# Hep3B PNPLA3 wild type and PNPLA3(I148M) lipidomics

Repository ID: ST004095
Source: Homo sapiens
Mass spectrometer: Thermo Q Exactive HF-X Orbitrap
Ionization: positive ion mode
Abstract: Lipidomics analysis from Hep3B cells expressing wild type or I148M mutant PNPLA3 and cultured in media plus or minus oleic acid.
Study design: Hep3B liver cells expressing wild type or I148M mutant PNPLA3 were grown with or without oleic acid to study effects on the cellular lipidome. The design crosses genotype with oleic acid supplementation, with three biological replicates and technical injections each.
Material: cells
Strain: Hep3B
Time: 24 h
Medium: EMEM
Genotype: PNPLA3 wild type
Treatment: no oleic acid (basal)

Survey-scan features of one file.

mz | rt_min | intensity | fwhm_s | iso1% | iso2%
222.9509 | 20.94 | 1.0e6 | 5 | - | -
701.5823 | 20.94 | 1.0e6 | 9 | - | -
290.2685 | 20.94 | 8.7e5 | 14 | - | -
946.8392 | 20.96 | 6.2e6 | 6 | 76 | 28
891.9018 | 20.96 | 2.8e6 | 4 | - | -
899.6544 | 20.96 | 2.3e6 | 5 | - | -
1537.3851 | 20.96 | 1.6e6 | 11 | 94 | -
222.6999 | 20.96 | 1.5e6 | 6 | - | -
760.5815 | 20.96 | 1.5e6 | 18 | - | -
222.7063 | 20.96 | 1.4e6 | 5 | - | -
222.9565 | 20.96 | 9.9e5 | 6 | - | -
848.7712 | 20.96 | 9.5e5 | 12 | - | -
978.8476 | 20.97 | 5.9e6 | 7 | 91 | -
684.6111 | 20.97 | 2.3e6 | 57 | - | -
589.5186 | 20.97 | 2.2e6 | 8 | - | -
246.1010 | 20.97 | 9.3e5 | 16 | - | -
1742.5390 | 20.99 | 2.4e6 | 4 | 133 | 104
204.0977 | 20.99 | 7.1e5 | 8 | - | -
383.3304 | 20.99 | 5.7e5 | 7 | - | -
885.7305 | 21.00 | 6.6e6 | 5 | 50 | -
857.4142 | 21.00 | 3.6e6 | 5 | - | -
1563.3989 | 21.00 | 3.5e6 | 7 | 103 | -
872.2820 | 21.00 | 3.4e6 | 5 | - | -
858.4061 | 21.00 | 2.1e6 | 5 | - | -
1716.5185 | 21.00 | 2.1e6 | 5 | 158 | -
873.2988 | 21.00 | 2.0e6 | 5 | - | -
216.1960 | 21.00 | 1.4e6 | 6 | - | -
1566.4130 | 21.00 | 1.3e6 | 7 | - | -
216.2023 | 21.00 | 1.2e6 | 5 | - | -
976.9251 | 21.00 | 1.0e6 | 4 | 81 | -
747.6617 | 21.00 | 9.3e5 | 11 | - | -
732.5498 | 21.00 | 9.2e5 | 7 | - | -
726.6899 | 21.00 | 8.4e5 | 12 | - | -
1726.5844 | 21.00 | 8.2e5 | 8 | - | -
273.1844 | 21.00 | 5.0e5 | 5 | - | -
563.5028 | 21.01 | 4.4e6 | 8 | 35 | -
553.5087 | 21.01 | 8.1e5 | 4 | - | -
1416.2331 | 21.01 | 7.6e5 | 5 | - | -
218.2112 | 21.01 | 7.4e5 | 12 | - | -
725.6073 | 21.01 | 7.2e5 | 6 | - | -
761.5854 | 21.01 | 5.2e5 | 6 | - | -
894.8091 | 21.03 | 4.7e6 | 4 | 60 | -
1659.5378 | 21.03 | 3.3e6 | 3 | 117 | 84
967.8799 | 21.03 | 1.7e6 | 14 | - | -
831.7273 | 21.03 | 1.4e6 | 5 | - | -
1690.5095 | 21.03 | 1.4e6 | 4 | - | -
914.8892 | 21.03 | 1.1e6 | 4 | - | -
209.6924 | 21.03 | 6.0e5 | 4 | - | -
859.7149 | 21.05 | 4.1e6 | 5 | 55 | 20
537.4872 | 21.05 | 1.9e6 | 7 | - | -
1051.9146 | 21.05 | 1.2e6 | 12 | 72 | -
630.6181 | 21.05 | 1.0e6 | 4 | - | -
949.7608 | 21.05 | 9.7e5 | 4 | - | -
1032.8943 | 21.06 | 6.2e6 | 6 | 78 | 33
985.8187 | 21.06 | 4.6e6 | 5 | 57 | 18
724.6040 | 21.06 | 2.2e6 | 21 | - | -
658.5954 | 21.06 | 1.6e6 | 58 | - | -
338.3411 | 21.06 | 8.1e5 | 8 | - | -
760.6735 | 21.06 | 7.6e5 | 4 | - | -
271.1512 | 21.06 | 7.6e5 | 4 | - | -
937.7606 | 21.06 | 6.9e5 | 4 | - | -
968.8631 | 21.08 | 5.9e6 | 9 | 74 | 35
703.6255 | 21.08 | 5.8e6 | 60 | - | -
419.3150 | 21.08 | 1.8e6 | 22 | - | -
1036.8901 | 21.08 | 1.3e6 | 5 | 41 | -
707.6049 | 21.08 | 1.2e6 | 17 | - | -
384.3254 | 21.08 | 9.3e5 | 16 | - | -
1012.8364 | 21.08 | 8.8e5 | 4 | - | -
1011.8324 | 21.08 | 8.6e5 | 6 | - | -
512.4152 | 21.08 | 8.0e5 | 17 | - | -
504.0405 | 21.08 | 7.9e5 | 12 | - | -
391.2833 | 21.08 | 7.2e5 | 7 | - | -
723.5105 | 21.08 | 6.4e5 | 7 | - | -
665.5977 | 21.09 | 4.0e6 | 91 | 48 | -
959.8024 | 21.09 | 3.7e6 | 7 | 74 | -
725.6868 | 21.09 | 1.5e6 | 16 | - | -
352.2453 | 21.09 | 7.4e5 | 4 | - | -
951.7761 | 21.10 | 6.4e6 | 4 | 66 | 27
1655.4607 | 21.10 | 2.4e6 | 4 | 119 | -
994.8773 | 21.10 | 1.8e6 | 6 | 96 | -
1629.4486 | 21.10 | 1.8e6 | 4 | 122 | -
719.6485 | 21.10 | 1.7e6 | 20 | - | -
975.7767 | 21.10 | 1.4e6 | 6 | - | -
759.6716 | 21.10 | 1.4e6 | 8 | - | -
1867.6588 | 21.10 | 1.3e6 | 4 | 179 | -
282.2787 | 21.10 | 1.1e6 | 17 | - | -
1605.4420 | 21.10 | 9.8e5 | 4 | - | -
972.8963 | 21.12 | 2.5e6 | 4 | - | -
971.8775 | 21.12 | 1.7e6 | 5 | - | -
482.4047 | 21.12 | 1.4e6 | 20 | - | -
1823.6058 | 21.13 | 4.2e6 | 4 | - | -
496.4201 | 21.13 | 1.3e6 | 17 | - | -
1804.6295 | 21.13 | 1.2e6 | 4 | - | -
1841.6450 | 21.15 | 2.1e6 | 3 | 131 | -
925.7626 | 21.16 | 6.7e6 | 5 | 64 | -
1797.5890 | 21.16 | 6.6e6 | 5 | 74 | -
946.8739 | 21.16 | 3.5e6 | 6 | 59 | -
226.2036 | 21.16 | 2.8e6 | 5 | - | -
226.2102 | 21.16 | 2.5e6 | 7 | - | -
570.4572 | 21.16 | 2.2e6 | 49 | - | -
